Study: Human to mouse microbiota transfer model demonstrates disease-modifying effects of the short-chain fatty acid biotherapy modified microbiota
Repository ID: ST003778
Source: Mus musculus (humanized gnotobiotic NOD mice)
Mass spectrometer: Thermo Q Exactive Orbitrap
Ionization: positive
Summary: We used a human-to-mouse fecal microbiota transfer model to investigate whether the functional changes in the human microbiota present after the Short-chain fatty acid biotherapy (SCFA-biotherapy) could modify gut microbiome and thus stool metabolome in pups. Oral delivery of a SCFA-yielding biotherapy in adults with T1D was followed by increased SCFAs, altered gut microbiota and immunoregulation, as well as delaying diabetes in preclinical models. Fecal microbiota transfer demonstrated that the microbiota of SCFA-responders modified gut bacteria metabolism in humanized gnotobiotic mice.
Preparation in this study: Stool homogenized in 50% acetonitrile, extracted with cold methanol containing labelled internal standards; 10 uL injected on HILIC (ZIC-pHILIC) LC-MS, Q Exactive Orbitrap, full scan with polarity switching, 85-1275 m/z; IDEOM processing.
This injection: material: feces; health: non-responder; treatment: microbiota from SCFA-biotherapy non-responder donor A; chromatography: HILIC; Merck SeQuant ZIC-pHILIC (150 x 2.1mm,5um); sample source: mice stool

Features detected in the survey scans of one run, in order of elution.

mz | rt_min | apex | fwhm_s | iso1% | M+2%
114.0552 | 9.15 | 1.4e6 | 24 | - | -
199.0608 | 9.15 | 1.2e6 | 19 | - | -
423.1759 | 9.15 | 1.0e6 | 33 | - | -
332.1609 | 9.16 | 1.3e6 | 13 | - | -
168.1023 | 9.16 | 1.1e6 | 11 | - | -
317.1704 | 9.16 | 1.1e6 | 29 | - | -
197.0927 | 9.18 | 4.9e6 | 33 | - | -
185.0814 | 9.18 | 1.5e6 | 75 | - | -
391.2379 | 9.18 | 1.3e6 | 36 | - | -
194.1399 | 9.18 | 1.1e6 | 18 | - | -
369.1654 | 9.20 | 2.4e6 | 25 | - | -
186.1242 | 9.20 | 1.6e6 | 22 | - | -
467.2508 | 9.20 | 1.2e6 | 13 | - | -
359.1973 | 9.20 | 1.2e6 | 7 | - | -
297.1809 | 9.20 | 1.1e6 | 26 | - | -
286.1073 | 9.21 | 3.1e6 | 19 | 22 | -
351.1552 | 9.21 | 2.2e6 | 38 | - | -
336.1921 | 9.21 | 1.7e6 | 30 | - | -
338.1717 | 9.21 | 1.6e6 | 15 | - | -
285.1444 | 9.21 | 1.2e6 | 35 | - | -
209.1026 | 9.23 | 2.5e6 | 31 | - | -
208.0834 | 9.23 | 2.4e6 | 26 | - | -
327.1270 | 9.23 | 1.4e6 | 40 | - | -
324.1589 | 9.23 | 1.2e6 | 7 | - | -
293.1864 | 9.23 | 1.2e6 | 15 | - | -
274.1291 | 9.24 | 4.9e6 | 53 | - | -
254.1390 | 9.24 | 4.1e6 | 44 | - | -
215.0920 | 9.24 | 3.1e6 | 65 | - | -
218.0928 | 9.24 | 2.1e6 | 15 | - | -
400.1597 | 9.24 | 1.9e6 | 49 | - | -
257.1499 | 9.24 | 1.6e6 | 18 | - | -
159.0768 | 9.24 | 1.5e6 | 16 | - | -
180.0857 | 9.24 | 1.5e6 | 5 | - | -
304.1028 | 9.24 | 1.1e6 | 63 | - | -
349.1397 | 9.26 | 2.8e6 | 31 | - | -
99.0442 | 9.26 | 2.5e6 | 22 | - | -
239.1228 | 9.26 | 2.5e6 | 16 | - | -
146.0603 | 9.26 | 1.6e6 | 16 | - | -
297.1176 | 9.26 | 1.1e6 | 8 | - | -
216.0696 | 9.27 | 2.6e6 | 16 | - | -
366.2136 | 9.27 | 1.4e6 | 17 | - | -
502.3241 | 9.27 | 1.1e6 | 18 | - | -
286.1425 | 9.29 | 3.4e6 | 16 | - | -
208.1184 | 9.29 | 3.4e6 | 17 | - | -
293.1106 | 9.29 | 2.5e6 | 21 | - | -
220.1085 | 9.29 | 2.3e6 | 26 | - | -
187.1083 | 9.29 | 1.8e6 | 29 | - | -
218.0816 | 9.29 | 1.6e6 | 19 | - | -
212.1287 | 9.29 | 1.5e6 | 20 | - | -
322.1436 | 9.30 | 4.5e6 | 17 | - | -
172.1085 | 9.30 | 3.1e6 | 16 | - | -
354.2028 | 9.30 | 2.0e6 | 31 | - | -
154.0866 | 9.32 | 5.1e6 | 15 | - | -
332.1335 | 9.32 | 2.8e6 | 76 | - | -
243.1066 | 9.32 | 1.6e6 | 19 | - | -
374.2370 | 9.32 | 1.5e6 | 44 | - | -
232.0611 | 9.32 | 1.5e6 | 16 | - | -
276.1588 | 9.33 | 1.5e6 | 15 | - | -
354.1180 | 9.33 | 1.4e6 | 31 | - | -
250.0714 | 9.33 | 1.2e6 | 73 | - | -
252.1083 | 9.35 | 3.3e6 | 21 | - | -
409.1717 | 9.35 | 2.2e6 | 19 | - | -
387.2718 | 9.35 | 1.8e6 | 26 | - | -
293.1498 | 9.35 | 1.8e6 | 21 | - | -
238.1442 | 9.35 | 1.1e6 | 22 | - | -
275.0754 | 9.36 | 2.1e6 | 14 | - | -
175.1083 | 9.36 | 1.8e6 | 25 | - | -
227.1281 | 9.36 | 1.6e6 | 15 | - | -
382.1497 | 9.36 | 1.5e6 | 63 | - | -
382.2089 | 9.36 | 1.0e6 | 15 | - | -
307.1282 | 9.36 | 1.0e6 | 6 | - | -
262.1655 | 9.38 | 4.4e6 | 15 | - | -
111.0441 | 9.38 | 3.6e6 | 50 | - | -
233.0924 | 9.38 | 1.1e6 | 52 | - | -
373.1608 | 9.39 | 1.2e6 | 6 | - | -
294.1346 | 9.39 | 1.0e6 | 70 | - | -
282.1200 | 9.41 | 4.4e6 | 33 | - | -
278.0889 | 9.41 | 3.9e6 | 33 | - | -
252.1234 | 9.41 | 2.9e6 | 49 | - | -
313.0898 | 9.41 | 2.5e6 | 22 | - | -
334.1290 | 9.41 | 1.9e6 | 19 | - | -
262.0811 | 9.41 | 1.4e6 | 34 | - | -
321.1578 | 9.41 | 1.1e6 | 15 | - | -
187.0719 | 9.42 | 3.1e6 | 17 | - | -
334.0930 | 9.42 | 2.7e6 | 20 | - | -
241.1552 | 9.42 | 2.1e6 | 15 | - | -
272.1264 | 9.42 | 2.0e6 | 26 | - | -
169.0499 | 9.42 | 1.3e6 | 28 | - | -
209.1180 | 9.42 | 1.3e6 | 17 | - | -
309.0964 | 9.42 | 1.2e6 | 13 | - | -
591.7919 | 9.42 | 1.2e6 | 13 | - | -
186.1130 | 9.44 | 1.9e6 | 19 | - | -
183.0852 | 9.44 | 1.8e6 | 12 | - | -
225.0872 | 9.44 | 1.6e6 | 49 | - | -
126.0664 | 9.44 | 1.1e6 | 40 | - | -
216.1066 | 9.44 | 1.0e6 | 20 | - | -
394.1630 | 9.45 | 1.8e6 | 20 | - | -
267.1207 | 9.45 | 1.6e6 | 15 | - | -
379.1500 | 9.45 | 1.0e6 | 33 | - | -
347.1576 | 9.47 | 1.6e6 | 35 | - | -
427.1709 | 9.47 | 1.4e6 | 30 | - | -
158.1180 | 9.47 | 1.1e6 | 29 | - | -
324.1442 | 9.48 | 4.8e6 | 45 | - | -
387.1761 | 9.48 | 4.6e6 | 31 | 24 | -
412.1609 | 9.48 | 1.6e6 | 82 | - | -
303.1349 | 9.48 | 1.1e6 | 23 | - | -
290.1051 | 9.48 | 1.1e6 | 15 | - | -
264.1232 | 9.48 | 1.1e6 | 37 | - | -
455.1167 | 9.50 | 3.5e6 | 15 | 27 | -
288.1247 | 9.50 | 3.0e6 | 24 | - | -
241.0709 | 9.50 | 2.7e6 | 19 | - | -
245.1498 | 9.50 | 2.6e6 | 13 | - | -
224.1035 | 9.50 | 2.6e6 | 16 | - | -
277.0854 | 9.50 | 1.8e6 | 10 | - | -
397.1621 | 9.50 | 1.2e6 | 31 | - | -
364.1381 | 9.50 | 1.0e6 | 12 | - | -
264.1099 | 9.51 | 4.1e6 | 29 | - | -
152.0709 | 9.51 | 2.9e6 | 16 | - | -
315.1265 | 9.51 | 1.2e6 | 20 | - | -
229.1550 | 9.53 | 4.0e6 | 16 | - | -
205.1188 | 9.53 | 2.6e6 | 32 | - | -
396.1923 | 9.53 | 1.6e6 | 17 | - | -
259.1123 | 9.56 | 3.1e6 | 17 | - | -
244.0818 | 9.56 | 2.0e6 | 37 | - | -
386.1438 | 9.56 | 1.9e6 | 70 | - | -
233.1135 | 9.56 | 1.6e6 | 15 | - | -
175.0799 | 9.56 | 1.5e6 | 33 | - | -
213.1239 | 9.57 | 4.7e6 | 17 | - | -
112.0395 | 9.57 | 3.0e6 | 11 | - | -
326.1589 | 9.57 | 1.6e6 | 31 | - | -
312.1924 | 9.57 | 1.1e6 | 20 | - | -
341.2630 | 9.59 | 1.2e6 | 94 | - | -
385.1398 | 9.59 | 1.2e6 | 23 | - | -
268.1547 | 9.59 | 1.1e6 | 15 | - | -
360.2694 | 9.59 | 1.0e6 | 5 | - | -
376.1594 | 9.60 | 2.2e6 | 34 | - | -
210.1240 | 9.60 | 1.7e6 | 19 | - | -
370.1633 | 9.60 | 1.3e6 | 6 | - | -
397.1704 | 9.60 | 1.2e6 | 15 | - | -
166.0503 | 9.60 | 1.1e6 | 43 | - | -
201.0762 | 9.60 | 1.0e6 | 65 | - | -
248.1649 | 9.60 | 9.9e5 | 8 | - | -
238.0711 | 9.62 | 2.1e6 | 19 | - | -
266.1136 | 9.62 | 1.8e6 | 25 | - | -
249.0857 | 9.62 | 1.7e6 | 70 | - | -
282.1540 | 9.62 | 1.6e6 | 15 | - | -
481.3030 | 9.62 | 1.5e6 | 16 | - | -
292.1659 | 9.62 | 1.4e6 | 17 | - | -
320.1974 | 9.62 | 1.3e6 | 48 | - | -
390.1857 | 9.62 | 1.0e6 | 10 | - | -
345.1659 | 9.64 | 1.8e6 | 55 | - | -
201.1068 | 9.64 | 1.3e6 | 23 | - | -
172.0609 | 9.64 | 1.0e6 | 35 | - | -
309.1447 | 9.65 | 4.2e6 | 19 | - | -
299.1604 | 9.65 | 1.8e6 | 35 | - | -
374.2060 | 9.65 | 1.5e6 | 24 | - | -
709.3524 | 9.65 | 1.2e6 | 18 | - | -
255.1076 | 9.65 | 1.1e6 | 6 | - | -
385.1713 | 9.65 | 1.0e6 | 18 | - | -
359.2656 | 9.67 | 3.8e6 | 40 | - | -
294.1810 | 9.67 | 3.2e6 | 17 | - | -
436.1840 | 9.67 | 2.7e6 | 20 | 35 | -
416.1545 | 9.67 | 2.3e6 | 57 | - | -
329.1339 | 9.67 | 2.1e6 | 25 | - | -
278.1025 | 9.67 | 1.9e6 | 42 | - | -
341.1345 | 9.67 | 1.8e6 | 52 | - | -
207.1062 | 9.67 | 1.6e6 | 21 | - | -
241.0823 | 9.67 | 1.2e6 | 30 | - | -
238.0827 | 9.68 | 4.8e6 | 22 | - | -
201.0876 | 9.68 | 2.9e6 | 20 | - | -
330.2144 | 9.68 | 1.1e6 | 15 | - | -
235.1084 | 9.70 | 1.9e6 | 27 | - | -
100.0394 | 9.70 | 1.7e6 | 13 | - | -
278.0645 | 9.70 | 1.2e6 | 25 | - | -
205.0712 | 9.70 | 1.1e6 | 26 | - | -
212.1042 | 9.71 | 2.3e6 | 15 | - | -
362.1817 | 9.71 | 2.2e6 | 22 | - | -
228.1235 | 9.71 | 2.1e6 | 35 | - | -
291.1336 | 9.71 | 1.3e6 | 34 | - | -
247.1086 | 9.73 | 4.2e6 | 18 | - | -
264.1450 | 9.73 | 3.5e6 | 22 | - | -
250.1077 | 9.73 | 2.8e6 | 13 | - | -
377.1353 | 9.73 | 1.7e6 | 12 | - | -
352.1593 | 9.73 | 1.4e6 | 35 | - | -
251.1395 | 9.73 | 1.1e6 | 29 | - | -
209.0926 | 9.73 | 1.0e6 | 31 | - | -
170.0929 | 9.73 | 1.0e6 | 15 | - | -
239.1141 | 9.74 | 3.6e6 | 16 | - | -
202.0716 | 9.74 | 1.5e6 | 46 | - | -
235.0716 | 9.74 | 1.3e6 | 18 | - | -
181.0978 | 9.74 | 1.1e6 | 15 | - | -
432.1502 | 9.74 | 1.0e6 | 48 | - | -
237.0873 | 9.76 | 4.0e6 | 19 | - | -
217.0715 | 9.76 | 2.6e6 | 30 | - | -
344.1838 | 9.76 | 2.0e6 | 15 | - | -
134.0814 | 9.76 | 1.3e6 | 18 | - | -
293.1232 | 9.76 | 1.2e6 | 11 | - | -
180.1364 | 9.76 | 1.0e6 | 40 | - | -
322.1128 | 9.76 | 1.0e6 | 44 | - | -
410.1569 | 9.76 | 1.0e6 | 23 | - | -
212.1398 | 9.76 | 9.9e5 | 12 | - | -
353.1346 | 9.79 | 1.1e6 | 9 | - | -
253.1182 | 9.80 | 3.4e6 | 34 | - | -
378.1183 | 9.80 | 2.1e6 | 70 | - | -
418.1713 | 9.80 | 1.1e6 | 48 | - | -
322.1498 | 9.80 | 1.0e6 | 9 | - | -
149.0812 | 9.80 | 1.0e6 | 11 | - | -
259.0803 | 9.82 | 2.4e6 | 46 | - | -
171.1132 | 9.82 | 2.3e6 | 85 | - | -
192.0662 | 9.82 | 1.3e6 | 28 | - | -
167.0378 | 9.83 | 3.5e6 | 32 | - | -
404.1552 | 9.83 | 1.5e6 | 38 | - | -
381.1326 | 9.83 | 1.3e6 | 21 | - | -
318.1182 | 9.83 | 1.3e6 | 66 | - | -
253.0935 | 9.85 | 4.9e6 | 15 | - | -
183.0770 | 9.85 | 1.8e6 | 20 | - | -
243.1076 | 9.85 | 1.1e6 | 10 | - | -
154.0978 | 9.86 | 4.4e6 | 17 | - | -
154.0867 | 9.86 | 4.0e6 | 15 | - | -
368.1338 | 9.86 | 2.8e6 | 25 | - | -
414.1390 | 9.86 | 2.2e6 | 27 | - | -
237.0980 | 9.86 | 1.1e6 | 37 | - | -
315.1050 | 9.86 | 1.1e6 | 77 | - | -
161.0924 | 9.86 | 9.9e5 | 12 | - | -
305.1711 | 9.88 | 3.8e6 | 21 | - | -
392.1826 | 9.88 | 3.0e6 | 18 | - | -
320.1344 | 9.88 | 2.8e6 | 27 | - | -
294.1201 | 9.88 | 2.6e6 | 65 | - | -
336.1290 | 9.88 | 2.0e6 | 19 | - | -
166.1078 | 9.88 | 1.8e6 | 17 | - | -
103.0543 | 9.88 | 1.7e6 | 13 | - | -
371.1450 | 9.88 | 1.6e6 | 52 | - | -
166.0750 | 9.88 | 1.3e6 | 4 | - | -
397.1631 | 9.88 | 1.3e6 | 23 | - | -
342.1187 | 9.88 | 1.1e6 | 70 | - | -
417.2024 | 9.88 | 1.1e6 | 39 | - | -
171.0655 | 9.88 | 1.0e6 | 28 | - | -
309.1066 | 9.89 | 3.1e6 | 25 | 27 | -
410.1310 | 9.89 | 2.9e6 | 16 | - | -
208.0832 | 9.89 | 2.4e6 | 34 | - | -
237.1602 | 9.89 | 2.1e6 | 22 | - | -
164.0745 | 9.89 | 1.8e6 | 15 | - | -
271.1012 | 9.89 | 1.5e6 | 20 | - | -
113.0347 | 9.89 | 1.3e6 | 15 | - | -
131.0494 | 9.89 | 1.2e6 | 14 | - | -
335.1814 | 9.89 | 1.2e6 | 17 | - | -
439.1746 | 9.89 | 1.1e6 | 25 | - | -
409.1712 | 9.89 | 1.0e6 | 21 | - | -
148.0608 | 9.89 | 1.0e6 | 15 | - | -
129.1048 | 9.91 | 3.8e6 | 13 | - | -
118.0653 | 9.91 | 1.3e6 | 16 | - | -
267.0968 | 9.92 | 2.8e6 | 25 | - | -
149.0601 | 9.92 | 1.4e6 | 15 | - | -
363.1549 | 9.92 | 1.3e6 | 74 | - | -
245.0772 | 9.92 | 1.2e6 | 7 | - | -
426.2242 | 9.94 | 2.4e6 | 23 | - | -
295.1586 | 9.94 | 1.9e6 | 33 | - | -
367.1498 | 9.94 | 1.8e6 | 25 | - | -
248.1496 | 9.94 | 1.6e6 | 43 | - | -
321.1442 | 9.94 | 1.5e6 | 26 | - | -
250.0732 | 9.94 | 1.1e6 | 9 | - | -
309.1810 | 9.95 | 4.2e6 | 16 | - | -
238.1281 | 9.95 | 3.8e6 | 15 | - | -
276.1083 | 9.95 | 3.1e6 | 63 | - | -
207.0800 | 9.95 | 3.1e6 | 14 | - | -
355.1493 | 9.95 | 2.4e6 | 46 | - | -
167.0824 | 9.95 | 2.3e6 | 14 | - | -
148.1124 | 9.95 | 2.2e6 | 15 | - | -
383.1815 | 9.95 | 1.8e6 | 22 | - | -
421.3069 | 9.95 | 1.1e6 | 32 | - | -
358.1631 | 9.97 | 2.2e6 | 46 | - | -
190.0983 | 9.97 | 2.1e6 | 15 | - | -
126.0664 | 9.97 | 1.6e6 | 15 | - | -
211.0707 | 9.97 | 1.4e6 | 21 | - | -
444.1864 | 9.97 | 1.3e6 | 25 | - | -
193.0977 | 9.97 | 1.0e6 | 24 | - | -
229.1439 | 9.98 | 1.9e6 | 11 | - | -
316.1014 | 9.98 | 1.3e6 | 55 | - | -
394.1703 | 9.98 | 1.3e6 | 28 | - | -
296.0748 | 9.98 | 1.1e6 | 59 | - | -
406.1496 | 10.00 | 2.6e6 | 13 | 40 | -
198.1129 | 10.00 | 2.5e6 | 24 | - | -
257.1505 | 10.00 | 1.8e6 | 20 | - | -
230.9938 | 10.00 | 1.7e6 | 15 | - | -
542.3427 | 10.00 | 1.2e6 | 52 | - | -
270.1094 | 10.00 | 1.2e6 | 46 | - | -
211.1336 | 10.00 | 1.1e6 | 12 | - | -
209.1289 | 10.00 | 1.1e6 | 21 | - | -
247.1547 | 10.00 | 1.1e6 | 9 | - | -
175.1234 | 10.01 | 5.0e6 | 15 | 18 | -
455.1167 | 10.01 | 3.1e6 | 19 | - | -
172.0972 | 10.01 | 2.7e6 | 20 | - | -
206.0664 | 10.01 | 2.2e6 | 14 | - | -
565.1561 | 10.01 | 2.1e6 | 27 | - | -
332.1703 | 10.01 | 1.6e6 | 23 | - | -
172.1085 | 10.03 | 1.2e6 | 18 | - | -
370.1504 | 10.03 | 1.2e6 | 20 | - | -
395.1817 | 10.04 | 1.4e6 | 20 | - | -
142.0503 | 10.04 | 1.3e6 | 27 | - | -
423.2610 | 10.04 | 1.1e6 | 5 | - | -
379.1497 | 10.04 | 1.0e6 | 13 | - | -
127.0391 | 10.06 | 2.4e6 | 52 | - | -
331.1501 | 10.06 | 2.2e6 | 34 | - | -
381.1657 | 10.06 | 2.1e6 | 40 | 39 | -
338.1433 | 10.06 | 1.5e6 | 47 | - | -
239.1396 | 10.07 | 2.3e6 | 22 | - | -
199.1081 | 10.07 | 1.6e6 | 14 | - | -
200.1286 | 10.09 | 2.9e6 | 17 | - | -
252.9759 | 10.09 | 1.2e6 | 16 | - | -
541.3394 | 10.12 | 3.6e6 | 43 | - | -
147.0654 | 10.12 | 2.5e6 | 45 | - | -
415.1716 | 10.12 | 2.0e6 | 39 | - | -
137.0270 | 10.12 | 1.8e6 | 28 | - | -
268.0814 | 10.12 | 1.7e6 | 46 | - | -
307.1281 | 10.12 | 1.2e6 | 35 | - | -
333.1418 | 10.12 | 1.2e6 | 11 | - | -
266.1752 | 10.12 | 1.1e6 | 27 | - | -
433.7467 | 10.13 | 1.8e6 | 15 | - | -
355.1865 | 10.13 | 1.3e6 | 74 | - | -
356.0749 | 10.13 | 1.1e6 | 18 | - | -
243.0981 | 10.15 | 2.2e6 | 33 | - | -
195.0873 | 10.15 | 1.4e6 | 20 | - | -
304.1650 | 10.16 | 3.0e6 | 18 | - | -
370.1772 | 10.16 | 1.3e6 | 15 | - | -
260.1495 | 10.18 | 4.1e6 | 31 | - | -
337.1391 | 10.18 | 3.6e6 | 41 | - | -
247.0802 | 10.18 | 2.4e6 | 22 | - | -
330.1539 | 10.18 | 2.1e6 | 26 | - | -
348.1290 | 10.18 | 1.2e6 | 59 | - | -
114.0664 | 10.19 | 4.3e6 | 15 | - | -
277.1399 | 10.19 | 1.5e6 | 33 | - | -
216.1345 | 10.19 | 1.3e6 | 24 | - | -
159.0281 | 10.19 | 1.2e6 | 15 | - | -
353.1342 | 10.19 | 1.2e6 | 21 | - | -
414.1628 | 10.19 | 1.1e6 | 44 | - | -
326.1609 | 10.19 | 1.0e6 | 5 | - | -
243.0867 | 10.21 | 4.8e6 | 64 | - | -
160.0608 | 10.21 | 3.0e6 | 15 | - | -
233.0656 | 10.21 | 1.3e6 | 34 | - | -
263.1023 | 10.21 | 1.1e6 | 33 | - | -
334.1498 | 10.21 | 1.1e6 | 70 | - | -
222.0878 | 10.23 | 3.8e6 | 30 | - | -
306.1555 | 10.23 | 2.5e6 | 19 | - | -
205.0712 | 10.23 | 1.1e6 | 13 | - | -
284.1367 | 10.24 | 2.4e6 | 13 | - | -
250.0807 | 10.24 | 2.1e6 | 13 | - | -
282.0986 | 10.24 | 2.0e6 | 21 | - | -
280.1043 | 10.24 | 1.1e6 | 54 | - | -
455.1887 | 10.26 | 2.0e6 | 11 | - | -
226.1188 | 10.26 | 2.0e6 | 14 | - | -
263.0643 | 10.26 | 1.3e6 | 16 | - | -
358.1121 | 10.26 | 1.2e6 | 74 | - | -
141.1138 | 10.26 | 1.2e6 | 88 | - | -
202.0539 | 10.26 | 1.1e6 | 12 | - | -
283.1285 | 10.27 | 3.7e6 | 23 | - | -
244.1296 | 10.27 | 3.7e6 | 25 | - | -
273.1178 | 10.27 | 3.0e6 | 35 | - | -
151.0968 | 10.27 | 2.1e6 | 16 | - | -
286.1409 | 10.27 | 1.2e6 | 20 | - | -
258.1451 | 10.29 | 1.7e6 | 23 | - | -
465.1960 | 10.29 | 1.2e6 | 12 | - | -
385.1609 | 10.29 | 1.0e6 | 23 | - | -
274.0923 | 10.30 | 3.9e6 | 44 | - | -
199.0718 | 10.30 | 1.5e6 | 16 | - | -
181.0975 | 10.30 | 1.3e6 | 21 | - | -
407.1815 | 10.30 | 1.3e6 | 5 | - | -
173.0791 | 10.32 | 2.2e6 | 17 | - | -
206.0454 | 10.32 | 1.7e6 | 14 | - | -
291.1556 | 10.32 | 1.5e6 | 55 | - | -
133.0862 | 10.32 | 1.3e6 | 14 | - | -
178.0615 | 10.33 | 3.3e6 | 15 | - | -
196.0043 | 10.33 | 2.3e6 | 13 | - | -
218.0486 | 10.33 | 1.5e6 | 28 | - | -
255.1074 | 10.33 | 1.4e6 | 33 | - | -
364.1596 | 10.33 | 1.4e6 | 52 | - | -
268.1546 | 10.33 | 1.3e6 | 18 | - | -
341.2632 | 10.33 | 9.9e5 | 9 | - | -
300.1268 | 10.35 | 2.3e6 | 16 | - | -
238.0940 | 10.35 | 1.7e6 | 24 | - | -
155.0455 | 10.35 | 1.3e6 | 15 | - | -
115.0867 | 10.36 | 3.7e6 | 14 | - | -
328.1241 | 10.36 | 1.5e6 | 19 | - | -
350.1821 | 10.36 | 1.4e6 | 20 | - | -
264.0868 | 10.36 | 1.4e6 | 25 | - | -
159.0643 | 10.36 | 1.1e6 | 15 | - | -
138.0189 | 10.36 | 1.0e6 | 16 | - | -
218.0927 | 10.38 | 3.4e6 | 34 | - | -
212.1040 | 10.38 | 2.5e6 | 13 | - | -
172.0609 | 10.38 | 1.0e6 | 25 | - | -
219.0971 | 10.38 | 9.9e5 | 27 | - | -
220.1184 | 10.39 | 4.2e6 | 57 | - | -
239.1141 | 10.39 | 4.1e6 | 25 | - | -
309.1445 | 10.39 | 3.6e6 | 23 | - | -
262.0985 | 10.39 | 2.1e6 | 32 | - | -
305.1166 | 10.39 | 1.7e6 | 14 | - | -
167.5994 | 10.39 | 1.7e6 | 8 | - | -
157.0612 | 10.39 | 1.0e6 | 24 | - | -
775.3912 | 10.39 | 1.0e6 | 7 | - | -
294.0954 | 10.41 | 3.0e6 | 32 | - | -
132.0656 | 10.41 | 2.6e6 | 16 | - | -
